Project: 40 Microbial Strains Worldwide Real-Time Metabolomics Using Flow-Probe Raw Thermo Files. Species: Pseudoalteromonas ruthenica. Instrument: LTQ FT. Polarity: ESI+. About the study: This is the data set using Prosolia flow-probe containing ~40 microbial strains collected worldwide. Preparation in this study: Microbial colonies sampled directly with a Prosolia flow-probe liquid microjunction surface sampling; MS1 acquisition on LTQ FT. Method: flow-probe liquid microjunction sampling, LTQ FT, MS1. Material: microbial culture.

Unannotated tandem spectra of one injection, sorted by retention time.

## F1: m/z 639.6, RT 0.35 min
strong (>30%): 621.4 620.4 351.2
medium (5-30%): 365.3 369.2 622.4 337.2 352.2 522.7 602.6

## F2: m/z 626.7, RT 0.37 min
strong (>30%): 607.4 351.2
medium (5-30%): 369.2 608.4 352.3 510.1 370.3 333.2
weak (<5%): 568.9 511.0

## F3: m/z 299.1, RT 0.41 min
strong (>30%): 281.0 282.9 280.1
medium (5-30%): 282.0 135.9 266.1 270.9 298.7 252.9 240.8

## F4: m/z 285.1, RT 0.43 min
strong (>30%): 268.9
medium (5-30%): 266.0 266.9 267.9 226.9
weak (<5%): 269.9 256.9 248.9 224.9 216.9

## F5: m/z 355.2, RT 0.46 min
strong (>30%): 284.8
medium (5-30%): 266.9 285.8 268.9 338.9 267.9
weak (<5%): 337.1

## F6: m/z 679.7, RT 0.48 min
strong (>30%): 660.4 661.4 377.3 379.3 378.3 662.4 562.7
medium (5-30%): 560.6 633.7 395.2

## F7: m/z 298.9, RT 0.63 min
strong (>30%): 280.9 282.9
medium (5-30%): 280.1 282.0 270.9 266.0 298.9 135.9 252.8 240.9

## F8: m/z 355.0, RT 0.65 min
strong (>30%): 284.8
medium (5-30%): 266.9 285.8 268.9 339.0
weak (<5%): 267.9 337.0

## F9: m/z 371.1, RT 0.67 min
strong (>30%): 355.0
medium (5-30%): 254.7 311.9 352.0 353.0 312.8 252.7 309.9 253.8
weak (<5%): 310.8

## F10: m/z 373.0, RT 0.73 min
strong (>30%): 356.0
medium (5-30%): 357.0 355.0 256.7 353.9 254.7 313.9 314.9 312.9 316.0

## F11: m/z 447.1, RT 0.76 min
strong (>30%): 429.0 329.9 428.1 387.9 430.1 378.8 388.8 330.8
medium (5-30%): 389.8 271.8

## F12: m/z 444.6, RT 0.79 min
strong (>30%): 426.3 427.2 425.3 385.8 386.8 328.8 376.7 384.9 429.0 399.1
